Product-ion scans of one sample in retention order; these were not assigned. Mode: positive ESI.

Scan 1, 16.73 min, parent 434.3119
193.1013 (999); 194.1043 (845); 98.9840 (338); 105.0332 (306); 128.9528 (153); 115.0532 (116)
210.9507 (107); 294.1695 (60); 190.0207 (59); 120.0918 (56); 272.8087 (56); 355.6974 (56)
148.1893 (54); 411.9381 (54); 149.0618 (54); 90.0533 (52)

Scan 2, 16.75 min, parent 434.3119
416.1844 (999); 389.1447 (280); 104.9900 (263); 310.2940 (259); 417.2251 (246); 323.0106 (224)
425.4716 (189); 376.4588 (164); 371.2990 (100); 325.1712 (99); 399.2831 (98); 400.3882 (87)
375.1833 (76); 320.9203 (68); 374.1741 (63); 193.1262 (57); 356.4009 (56); 295.2345 (55)
324.0362 (48); 316.3057 (46); 426.4932 (45); 349.0219 (45)

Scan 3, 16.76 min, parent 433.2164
193.1012 (999); 105.0333 (220); 98.9839 (219); 208.9534 (59); 115.0543 (59); 210.9498 (54)
128.9538 (33); 170.1421 (29); 133.0858 (28)

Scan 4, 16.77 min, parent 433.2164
415.2374 (999); 309.2427 (333); 104.9271 (323); 320.9045 (173); 424.8502 (163); 322.9502 (118)
416.3311 (97); 313.1666 (80); 425.4667 (79); 193.0844 (63); 340.3587 (57); 348.7601 (56)
265.2518 (37); 318.9393 (35); 307.2008 (34); 227.2108 (34); 387.3406 (32); 207.2361 (31)
210.9854 (31); 375.2589 (31); 169.1300 (29); 414.1103 (27)

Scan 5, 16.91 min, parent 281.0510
281.0512 (999); 263.2369 (20); 109.1009 (16); 245.2249 (15); 95.0854 (11); 123.1164 (9)
265.0158 (8); 97.1014 (6); 279.0115 (5)

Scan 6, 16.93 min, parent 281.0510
263.2098 (999); 245.2184 (298); 235.1110 (115); 223.1819 (72); 165.1041 (67); 155.1345 (60)
169.1810 (45); 123.1243 (44); 111.0686 (42); 183.1125 (38); 207.1776 (35); 141.0288 (34)
220.7795 (33); 240.7440 (32); 149.1664 (32); 262.1765 (29); 137.0471 (29); 175.0816 (28)
81.0187 (27); 253.2312 (26); 97.0740 (25); 189.1003 (23)

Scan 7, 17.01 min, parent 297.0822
279.2392 (999); 281.0505 (533); 219.1272 (527); 181.0574 (96); 261.2523 (80); 205.1389 (72)
179.2024 (52); 177.1579 (41); 237.1771 (39); 233.2079 (31); 193.0800 (30); 109.0903 (30)
169.1583 (28); 269.2565 (27); 209.0989 (27); 223.1936 (26); 119.1565 (25); 255.2652 (25)
149.0689 (25); 241.1825 (21); 81.1124 (21); 195.1684 (21)

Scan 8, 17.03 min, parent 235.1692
217.2104 (999); 118.0732 (713); 193.2054 (495); 135.0719 (375); 165.1331 (203); 151.1374 (196)
199.2427 (188); 207.1646 (173); 112.9936 (152); 189.0607 (141); 175.2056 (129); 107.0112 (116)
147.0725 (94); 128.9236 (94); 163.1834 (91); 123.1364 (73); 172.9350 (67); 161.1026 (61)
177.1815 (48); 218.2200 (47); 139.1671 (45); 208.1319 (42)

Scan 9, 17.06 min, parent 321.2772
303.2798 (999); 209.1585 (864); 285.3053 (129); 177.2049 (122); 179.1936 (112); 151.1597 (111)
304.2621 (108); 223.1765 (95); 261.1873 (89); 263.3047 (86); 210.2185 (76); 123.0844 (74)
149.1362 (61); 161.1638 (61); 243.1565 (59); 265.0949 (58); 137.0128 (57); 119.0394 (52)
109.0792 (50); 236.0008 (50); 237.2884 (50); 165.0287 (49)

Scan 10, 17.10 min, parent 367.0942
308.9632 (999); 349.2657 (923); 311.1625 (311); 340.1301 (190); 307.3142 (171); 245.1945 (117)
331.3964 (112); 211.1241 (106); 293.1454 (103); 348.4271 (101); 339.2878 (95); 233.1147 (76)
325.2562 (62); 294.8326 (54); 179.0882 (50); 323.9293 (44); 321.3617 (41); 207.1247 (41)
281.2247 (40); 227.2514 (39); 279.2668 (39); 322.2591 (38)

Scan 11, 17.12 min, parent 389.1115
380.6610 (999); 371.2861 (860); 372.1896 (208); 381.4341 (128); 331.1365 (113); 333.2360 (108)
304.9216 (103); 344.3223 (71); 357.3443 (70); 123.0512 (64); 361.2713 (60); 151.0792 (55)
238.1788 (52); 270.2741 (49); 313.7445 (43); 261.2494 (39); 133.0057 (39); 330.2032 (39)
149.0307 (36); 301.3053 (35); 325.3152 (34); 263.2463 (33)

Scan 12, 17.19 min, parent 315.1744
117.0360 (999); 193.0871 (152); 297.2088 (125); 195.1301 (58); 121.0242 (24)

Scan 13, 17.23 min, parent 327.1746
169.0663 (999); 207.0772 (774); 250.9690 (586); 309.2303 (531); 249.1709 (172); 267.1366 (151)
214.2166 (136); 225.1551 (104); 205.0753 (90); 151.1649 (77); 299.2617 (63); 105.0244 (56)
133.1187 (55); 291.2503 (46); 127.1456 (45); 310.3613 (44); 183.1509 (43); 140.0404 (41)
155.1202 (41); 268.2774 (40); 209.0728 (36); 221.2560 (34)

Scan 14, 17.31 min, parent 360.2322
342.3114 (999); 275.1349 (690); 315.1758 (314); 319.1097 (275); 343.3703 (246); 299.2253 (232)
296.9736 (211); 301.3368 (207); 149.0488 (185); 302.2719 (165); 279.2517 (133); 242.0198 (129)
317.0438 (129); 324.2721 (118); 304.0981 (112); 318.2562 (112); 87.0292 (109); 330.2625 (107)
305.0011 (99); 276.2479 (97); 164.0638 (89); 133.0459 (89)

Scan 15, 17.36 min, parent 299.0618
271.2805 (999); 253.1955 (890); 270.2778 (841); 281.1895 (784); 111.1164 (676); 95.8923 (658)
101.8589 (568); 228.0695 (536)

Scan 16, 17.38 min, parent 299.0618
281.2483 (999); 282.3115 (433); 263.3124 (273); 257.2932 (167); 283.0553 (133); 264.2150 (119)
221.2183 (107); 183.0839 (99); 280.3440 (93); 235.1477 (92); 199.0941 (83); 213.0456 (79)
195.0774 (72); 97.0573 (63); 125.0663 (60); 243.0762 (57); 123.0202 (56); 239.1770 (56)
171.1263 (52); 177.1251 (49); 149.0387 (49); 241.1017 (46)

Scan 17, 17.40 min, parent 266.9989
224.9790 (999); 227.9253 (309); 223.9787 (168); 237.9209 (121); 109.1015 (45); 209.1896 (38)
175.0985 (38); 98.9831 (34); 95.0848 (33); 175.9901 (31); 236.2051 (29); 176.9088 (29)

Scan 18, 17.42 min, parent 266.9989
249.2660 (999); 151.1343 (238); 231.2383 (179); 225.2786 (176); 211.2167 (154); 221.2739 (152)
165.1660 (118); 141.1409 (116); 209.1139 (115); 179.1203 (113); 197.2155 (108); 235.1033 (104)
109.0941 (88); 125.1276 (70); 137.1545 (68); 207.1913 (59); 147.1772 (57); 113.1210 (56)
250.0341 (56); 191.1893 (48); 121.0550 (42); 183.1691 (38)

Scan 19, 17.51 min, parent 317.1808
117.9535 (999); 116.9771 (885); 299.1757 (579); 118.9884 (300); 195.0810 (266); 194.0760 (153)
193.0522 (122); 271.2773 (118); 261.1865 (104); 233.0922 (101); 196.0835 (88); 257.1956 (83)
259.1965 (77); 300.3003 (62); 149.0667 (62); 275.1761 (62); 215.1147 (60); 205.1223 (57)
221.1109 (48); 120.9787 (45); 289.3044 (40); 135.0740 (38)

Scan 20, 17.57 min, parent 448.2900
403.2065 (999); 431.2423 (129); 430.3408 (121); 329.2177 (74); 432.2795 (62); 439.7268 (51)
413.1716 (48); 290.2924 (45); 390.2738 (43); 388.3255 (41); 440.3805 (41); 336.3547 (29)
363.1478 (28); 308.2691 (27); 361.4414 (22); 362.3799 (20)

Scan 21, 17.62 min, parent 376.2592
358.3728 (999); 359.3065 (469); 293.2972 (386); 292.3032 (327); 302.3519 (313); 367.3604 (289)
303.2433 (249); 317.1310 (212); 250.2059 (186); 291.0192 (177); 209.2164 (167); 288.0826 (147)
294.0788 (133); 257.3081 (111); 360.3320 (110); 334.1916 (108); 331.1973 (103); 300.9736 (101)
312.8628 (100); 316.1530 (97); 330.3577 (88); 164.2033 (80)

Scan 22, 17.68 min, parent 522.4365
505.4179 (999); 289.1710 (246); 144.9870 (147); 504.3848 (133); 433.2926 (74); 217.1217 (52)
361.3333 (49)

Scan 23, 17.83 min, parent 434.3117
416.3333 (999); 417.4177 (478); 323.0979 (463); 374.2438 (366); 320.9237 (232); 376.2704 (190)
389.3893 (150); 360.4102 (146); 375.1286 (136); 346.9972 (109); 322.0821 (99); 373.3647 (98)
402.1191 (98); 308.2661 (91); 399.0240 (87); 428.6945 (87); 281.1043 (78); 379.0374 (74)
334.7807 (74); 206.9543 (73); 343.2289 (71); 253.3175 (65)

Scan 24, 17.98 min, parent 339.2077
321.3247 (999); 283.1588 (574); 293.2451 (135); 296.9888 (84); 155.0962 (72); 279.1756 (68)
307.2809 (61); 113.0160 (52); 269.2487 (50); 239.2853 (48); 127.0296 (46); 281.2950 (44)
245.2467 (42); 311.3642 (41); 255.1827 (38); 323.1732 (35); 217.0871 (33); 251.2406 (33)
324.3148 (31); 263.2839 (27); 165.1065 (27); 140.0392 (26)

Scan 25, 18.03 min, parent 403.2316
329.1292 (999); 347.1610 (317); 385.3374 (255); 283.1754 (126); 386.2787 (88); 361.2705 (68)
358.2054 (67); 343.3299 (66); 284.3301 (59); 367.0932 (57); 328.2598 (54); 273.1553 (53)
345.2818 (51); 384.6855 (51); 302.2462 (51); 395.0133 (41); 285.1748 (41); 360.3077 (34)
357.2873 (34); 344.3343 (31); 191.0548 (30); 313.3564 (26)

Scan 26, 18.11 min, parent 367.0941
309.0351 (999); 349.2960 (915); 340.1854 (379); 307.2091 (173); 245.2436 (163); 311.2450 (160)
350.3776 (154); 293.1867 (107); 279.2454 (77); 149.0139 (74); 305.2816 (70); 309.8559 (69)
325.3023 (66); 197.0515 (63); 297.1803 (57); 233.2172 (54); 181.1699 (50); 203.1644 (49)
177.1998 (48); 191.1616 (48); 308.0309 (48); 107.1335 (48)

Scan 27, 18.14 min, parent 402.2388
283.2478 (999); 384.4526 (932); 385.2905 (856); 318.2389 (608); 357.3021 (541); 339.1436 (297)
358.2790 (291); 317.1783 (263); 374.4584 (263); 328.3116 (234); 367.3309 (208); 316.2273 (167)
280.8451 (164); 343.4237 (159); 342.0765 (151); 255.2754 (145); 291.3535 (134); 361.1518 (131)
99.1310 (125); 309.2760 (113); 289.2907 (103); 123.0355 (100)

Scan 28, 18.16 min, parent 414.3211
397.3594 (999); 351.4066 (518); 396.3442 (227); 369.2455 (204); 329.1107 (81); 311.3835 (55)
333.3082 (50); 405.9939 (40); 271.2180 (38); 371.2382 (37); 370.2359 (33); 298.2961 (27)
329.9465 (26); 354.2408 (24); 372.9182 (21); 355.2934 (21); 240.2144 (21); 337.4198 (20)

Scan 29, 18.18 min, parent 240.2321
222.1639 (999); 181.0898 (725); 195.1848 (699); 182.0957 (608); 223.1639 (387); 194.1433 (237)
157.2056 (159); 224.1226 (157); 155.1706 (153); 231.9346 (144); 100.1121 (142); 139.1277 (142)
212.1642 (140); 180.0938 (140); 134.0789 (134); 164.1744 (130); 98.1224 (128); 205.1543 (119)
83.0916 (83); 213.2134 (79); 141.1121 (73); 145.0471 (67)

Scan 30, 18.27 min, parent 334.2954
128.9535 (999); 113.0587 (520); 317.2841 (411); 136.0780 (318); 162.2042 (315); 131.0709 (292)
212.1741 (275); 287.2480 (231); 173.1983 (231); 152.9962 (226); 248.3137 (219)

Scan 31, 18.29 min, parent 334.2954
131.0365 (999); 316.2470 (836); 113.0011 (383); 85.0660 (260); 212.1899 (229); 317.2092 (217)
252.2675 (147); 302.2235 (124); 232.1928 (112); 249.9765 (107); 278.2234 (106); 157.9211 (105)
222.1613 (100); 220.9485 (91); 139.0307 (86); 259.8407 (84); 258.2300 (82); 247.2060 (80)
70.9880 (75); 299.3718 (75); 151.0896 (72); 230.2393 (70)

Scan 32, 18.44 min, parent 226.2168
167.0769 (999); 208.2119 (779); 168.2034 (501); 166.0998 (336); 124.0557 (232); 182.1859 (202)
111.1136 (183); 185.0984 (176); 209.1917 (176); 140.0985 (161); 153.1775 (156); 210.1465 (140)
164.1120 (139); 155.1635 (134); 193.1687 (123); 141.0623 (104); 196.0507 (91); 180.2200 (86)
155.9620 (70); 100.1240 (63); 186.0112 (60); 108.0921 (57)

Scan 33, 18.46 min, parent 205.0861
135.1560 (999); 163.9925 (986); 187.1429 (786); 163.0635 (359); 177.1796 (327); 147.0221 (318)
121.1009 (251); 159.1704 (199); 81.0939 (135); 125.1654 (127); 182.0844 (120); 95.0801 (60)
188.1715 (55)

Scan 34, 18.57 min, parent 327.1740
250.9977 (999); 249.1493 (547); 223.2073 (372); 183.0430 (356); 271.3121 (325); 209.1659 (314)
221.2566 (287); 233.1921 (252); 285.2890 (206); 105.0464 (198); 193.1074 (151); 310.3656 (126)
231.1635 (118); 175.0271 (114); 284.3385 (108); 117.0972 (96); 291.1512 (91); 205.1909 (89)
121.0205 (87); 253.2966 (83); 132.9378 (78); 229.1857 (77)

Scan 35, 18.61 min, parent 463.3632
446.1945 (999); 445.3598 (980); 403.3421 (454); 418.3702 (349); 376.3480 (276); 405.3206 (244)
193.0386 (191); 454.9529 (174); 427.4501 (163); 389.3319 (153); 407.3700 (134); 255.2071 (126)
381.2153 (107); 283.3094 (103); 436.4177 (100); 151.0957 (97); 404.4911 (95); 419.2478 (95)
417.4345 (94); 387.1866 (92); 447.4456 (90); 363.4427 (89)

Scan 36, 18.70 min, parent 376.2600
358.3446 (999); 359.2323 (905); 293.2646 (299); 331.3224 (255); 349.2470 (184); 341.2588 (155)
313.3003 (148); 334.1606 (134); 292.1246 (118); 246.1774 (102); 348.3601 (96); 344.2928 (94)
320.3072 (88); 291.1677 (82); 290.1921 (79); 264.2856 (79); 154.0182 (77); 121.1234 (75)
330.3377 (73); 140.9048 (73); 315.2692 (73); 206.1233 (69)

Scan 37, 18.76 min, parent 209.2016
191.1551 (999); 167.0001 (279); 151.1914 (241); 192.0925 (212); 181.1826 (165); 149.0640 (135)
153.1764 (121); 133.1498 (81); 83.0932 (74); 168.1175 (71); 132.1078 (69); 166.1187 (61)
139.1291 (58); 110.1010 (46); 121.0246 (45); 147.0998 (39); 163.1518 (37); 125.1039 (36)

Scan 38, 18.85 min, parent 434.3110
417.3950 (999); 376.3474 (847); 416.4291 (846); 323.0170 (703); 389.3685 (547); 377.2064 (337)
321.0416 (282); 392.7286 (247); 379.3782 (232); 381.2946 (230); 371.4320 (223); 296.1818 (202)
391.1111 (200); 290.2463 (191); 374.3689 (183); 378.3887 (166); 349.1935 (163); 334.2712 (161)
309.1806 (160); 361.3029 (157); 322.2175 (149); 375.1994 (131)

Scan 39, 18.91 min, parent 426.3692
409.3618 (999); 418.0315 (580); 408.4606 (533); 381.4065 (135); 363.3925 (112); 367.2601 (110)
391.4017 (85); 345.3394 (79); 341.4083 (60); 313.2920 (55); 384.3751 (53); 366.3345 (50)
273.2554 (49); 326.8049 (49); 385.3578 (43); 382.3376 (40); 368.3373 (37); 372.4195 (35)
253.0566 (32); 399.1253 (31); 167.0204 (31); 240.2070 (31)

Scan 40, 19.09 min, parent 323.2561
305.2319 (999); 268.1598 (556); 287.2757 (267); 212.1016 (140); 306.2945 (128); 263.0762 (111)
277.2573 (89); 123.0608 (83); 295.3051 (80); 109.0652 (80); 265.1617 (72); 165.0270 (72)
279.1122 (69); 264.1535 (65); 97.0363 (56); 127.0153 (54); 151.0892 (51); 163.1345 (45)
229.2708 (44); 235.1639 (43); 281.2309 (42); 203.2159 (42)

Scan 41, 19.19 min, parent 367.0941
349.3175 (999); 309.0788 (762); 340.1055 (257); 307.0733 (231); 321.3058 (138); 331.3662 (111)
245.2280 (98); 308.1454 (95); 241.1261 (77); 151.0999 (76); 293.2591 (62); 311.2724 (59)
223.2351 (58); 195.2115 (56); 175.1712 (55); 225.1805 (52); 183.1357 (49); 310.3731 (48)
205.1738 (44); 149.0916 (44); 350.4238 (42); 279.2705 (40)

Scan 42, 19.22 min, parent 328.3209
328.3179 (999); 311.2247 (333); 252.8906 (228); 131.0736 (196); 207.1227 (146); 250.9946 (108)
209.1111 (93); 287.2524 (76); 312.2332 (75); 245.1775 (65); 273.3103 (57); 193.0851 (48)
233.1875 (37); 167.0647 (36); 271.1494 (29); 121.0461 (26); 149.0432 (20); 197.1368 (18)
217.1017 (14); 288.0993 (14); 259.2421 (14); 205.1254 (13)

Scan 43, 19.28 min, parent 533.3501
515.5481 (999); 516.4606 (609); 475.3787 (584); 525.0332 (579); 473.4563 (535); 421.2372 (530)
522.5187 (513); 313.2578 (452); 399.1578 (443); 514.8876 (402); 521.8704 (273); 445.4697 (265)
454.2967 (245); 432.3883 (196); 477.3817 (196); 394.4433 (192); 459.4028 (185); 389.4673 (170)
196.8537 (165); 388.2296 (160); 497.6002 (160); 505.4401 (149)

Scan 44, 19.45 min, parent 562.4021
544.2773 (999); 545.4078 (617); 528.1890 (463); 554.4774 (310); 540.6218 (293); 517.4035 (277)
504.4630 (272); 475.3979 (270); 502.4487 (264); 499.5193 (247); 342.0089 (182); 496.3565 (171)
527.1315 (164); 433.3910 (153); 362.2256 (132); 462.2817 (130); 236.1179 (124); 421.3955 (123)
138.9696 (122); 286.0558 (120); 522.3103 (118); 403.3715 (116)

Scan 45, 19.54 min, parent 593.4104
535.4346 (999); 575.5622 (517); 534.5045 (338); 533.5282 (330); 509.2851 (221); 481.1722 (214)
585.1900 (214); 587.4175 (172); 506.2999 (165); 505.2142 (160); 571.3495 (154); 350.0646 (140)
367.4451 (125); 576.4992 (120); 451.0528 (117); 468.4005 (116); 195.2147 (112); 519.1528 (110)
547.4136 (96); 323.1678 (94); 577.5121 (91); 312.3001 (88)

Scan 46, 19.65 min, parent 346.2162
207.1011 (999); 328.3891 (886); 311.2973 (715); 300.2305 (147); 202.2158 (138); 329.2519 (138)
230.2241 (116); 216.2549 (111); 244.1041 (104); 223.9859 (71); 302.0807 (66); 233.2662 (61)
318.7742 (61); 276.1745 (55); 310.3782 (55); 162.0812 (54); 188.1555 (51); 315.3864 (46)
234.2710 (46); 163.1649 (42); 194.1397 (39); 259.1038 (35)

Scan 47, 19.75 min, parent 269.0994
251.1666 (999); 233.2152 (443); 137.0892 (121); 205.1464 (102); 149.0811 (80); 185.0588 (78)
225.1335 (66); 207.0878 (66); 210.1802 (63); 125.0092 (54); 235.2120 (54); 252.1295 (49)
97.0923 (48); 127.0535 (46); 195.1225 (46); 163.0450 (41); 128.9655 (37); 219.1777 (36)
209.1740 (35); 199.1492 (34); 179.1375 (33); 242.9533 (32)

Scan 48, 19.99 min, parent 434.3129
417.2457 (999); 416.4063 (689); 323.0009 (543); 376.2901 (294); 374.3174 (235); 389.1238 (191)
377.3112 (188); 349.2000 (180); 210.9046 (170); 318.0774 (163); 324.9604 (159); 371.2923 (154)
399.4366 (144); 312.2355 (137); 418.2505 (136); 320.9750 (129); 389.8585 (123); 391.9324 (115)
308.3772 (112); 189.1610 (109); 269.1988 (108); 325.6828 (107)

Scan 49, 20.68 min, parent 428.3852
341.0602 (999); 383.3658 (776); 318.9789 (732); 410.3960 (709); 411.4554 (615); 270.2687 (473)
365.4245 (423); 309.3405 (302); 370.1518 (262); 343.2596 (243); 220.1822 (214); 393.4394 (209)
269.3266 (197); 371.1126 (187); 368.4510 (151); 372.3520 (129); 359.1989 (124); 347.0989 (107)
340.2748 (93); 257.2095 (84); 129.0534 (81); 310.1898 (81)

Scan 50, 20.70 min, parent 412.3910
395.3813 (999); 367.3950 (513); 349.3465 (369); 327.0263 (284); 354.2255 (243); 355.1319 (228)
309.3348 (204); 335.0942 (198); 339.3288 (170); 310.3818 (159); 290.1089 (153); 324.3410 (138)
353.2949 (123); 369.2674 (111); 365.3443 (109); 269.1993 (96); 183.1956 (95); 273.1485 (94)
289.2447 (89); 307.2943 (81); 109.1221 (81); 323.2155 (80)

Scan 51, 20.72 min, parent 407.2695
389.3230 (999); 239.1320 (233); 349.2808 (143); 257.2453 (141); 375.4266 (130); 285.1974 (119)
322.2357 (98); 301.2604 (88); 365.4099 (87); 133.0443 (84); 351.3101 (83); 221.1688 (81)
371.4169 (75); 305.2995 (74); 361.4001 (73); 334.6944 (68); 350.3953 (68); 295.2506 (56)
364.1974 (53); 331.3552 (52); 363.3852 (50); 379.3703 (49)

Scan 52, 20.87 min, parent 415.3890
352.4377 (999); 336.3260 (581); 397.3853 (394); 335.3166 (382); 210.1713 (322); 398.3280 (242)
142.1177 (240); 212.2339 (154); 228.1279 (109); 351.7713 (102); 327.1058 (99); 226.2474 (98)
296.2422 (91); 359.2544 (87); 369.2209 (82); 381.4408 (75); 407.1018 (74); 224.2194 (74)
387.2845 (73); 357.2100 (64); 297.1421 (55); 370.4549 (53)

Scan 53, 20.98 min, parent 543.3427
526.3546 (999); 485.2973 (906); 525.3610 (580); 508.4517 (153); 498.7081 (152); 371.1208 (141)
496.4201 (127); 487.2823 (124); 460.7541 (108); 509.3998 (106); 483.4143 (90); 535.1208 (79)
297.2646 (77); 452.1551 (75); 405.4820 (71); 516.4260 (68); 467.3576 (66); 534.4339 (60)
512.0910 (58); 299.2581 (58); 265.0624 (57); 507.3854 (57)

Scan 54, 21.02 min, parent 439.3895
422.3862 (999); 421.3630 (806); 383.2690 (194); 403.4878 (152); 379.1962 (134); 351.3828 (119)
253.1578 (103); 365.3182 (98); 434.0847 (65); 395.3802 (65); 394.3413 (60); 393.4204 (53)
240.1401 (51); 381.3674 (49); 316.9644 (49); 239.1784 (45); 411.4389 (44); 283.2139 (40)
376.3961 (40); 148.9782 (39); 320.2761 (38); 382.4120 (36)

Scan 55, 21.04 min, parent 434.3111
416.3994 (999); 323.0110 (618); 296.2494 (366); 388.2206 (310); 321.0233 (224); 325.0109 (188)
210.8065 (175); 349.1956 (168); 390.8712 (163); 399.4842 (152); 295.1827 (148); 375.4006 (146)
379.3160 (146); 419.4809 (142); 426.3082 (130); 330.3659 (127); 415.5105 (127); 326.7247 (124)
161.0871 (117); 208.9520 (117); 220.2152 (115); 263.7398 (113)

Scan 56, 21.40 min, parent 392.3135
262.2106 (999); 374.3430 (689); 250.1863 (233); 221.1830 (85); 375.3461 (83); 261.1720 (78)
280.2330 (60); 192.0859 (56); 236.1969 (54); 220.2667 (52); 164.0268 (51); 222.2667 (45)
276.1990 (43); 148.9410 (41); 233.2460 (40); 279.1017 (37); 238.2965 (27); 150.1362 (25)
264.2308 (25); 249.2129 (24)

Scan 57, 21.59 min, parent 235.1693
118.0978 (999); 217.1127 (735); 179.0825 (327); 165.0646 (164); 193.0991 (163); 175.1205 (128)
123.1065 (109); 177.0815 (106); 115.1191 (102); 151.1368 (96); 161.0545 (91); 167.1047 (62)
135.0370 (54); 121.0690 (49); 203.1704 (43); 137.0767 (38); 192.1467 (38); 133.1237 (27)
105.0194 (26); 55.0192 (23); 149.0841 (23)

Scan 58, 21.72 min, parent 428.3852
411.3032 (999); 341.0301 (830); 410.3438 (809); 318.9742 (719); 365.3943 (685); 383.2488 (450)
347.3420 (323); 401.9672 (269); 269.1928 (256); 270.2365 (230); 342.9672 (210); 373.2410 (207)
370.2811 (181); 372.4177 (172); 288.2776 (172); 368.3703 (159); 384.0655 (137); 309.2561 (136)
386.1796 (123); 128.9569 (116); 349.3841 (111); 253.2527 (110)

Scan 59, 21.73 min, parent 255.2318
195.1371 (999); 237.1826 (896); 237.2200 (890); 97.1008 (800); 124.9015 (693); 219.9549 (666)
99.9927 (642); 125.0961 (636); 223.9422 (602); 124.8279 (595); 90.9004 (585)

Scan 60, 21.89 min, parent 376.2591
359.2944 (999); 293.2787 (913); 358.3328 (897); 290.9046 (365); 333.2233 (335); 317.1004 (317)
341.4077 (257); 234.2065 (248); 274.0602 (217); 316.3433 (202); 318.3479 (173); 255.1661 (154)
222.1353 (143); 169.1711 (140); 250.0884 (123); 258.2495 (109); 110.9600 (107); 264.2484 (103)
243.1512 (100); 152.1743 (93); 210.2517 (92); 149.1618 (89)

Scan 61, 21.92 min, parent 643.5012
643.5015 (999); 531.3759 (373); 445.3156 (207); 557.4401 (122); 489.3787 (90); 475.3122 (38)
377.2537 (32); 501.3786 (23); 378.2601 (12); 128.9541 (9)

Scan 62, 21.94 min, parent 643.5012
531.4183 (999); 557.5065 (190); 445.3777 (185); 501.4590 (50); 378.3676 (48); 489.4536 (45)
475.4241 (35); 613.6324 (30); 490.5101 (24); 377.4137 (22); 625.5607 (22)

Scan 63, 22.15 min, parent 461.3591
461.3618 (999); 418.2432 (334); 128.9538 (131); 348.2923 (100); 353.9486 (96); 102.1017 (95)
423.9559 (86); 434.7688 (86); 140.1435 (86); 139.8860 (86); 258.0888 (82); 288.1782 (82)
232.2871 (82); 203.7588 (77); 284.3130 (75); 128.0501 (73)

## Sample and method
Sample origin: Homo sapiens
Mass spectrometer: LTQ Orbitrap Velos
Sample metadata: material: primary lung fibroblasts; time: 0 h; treatment: icMERS-CoV infection; method: lipidomics LC-MS/MS, positive mode, HSS T3, LTQ Orbitrap Velos
Dataset: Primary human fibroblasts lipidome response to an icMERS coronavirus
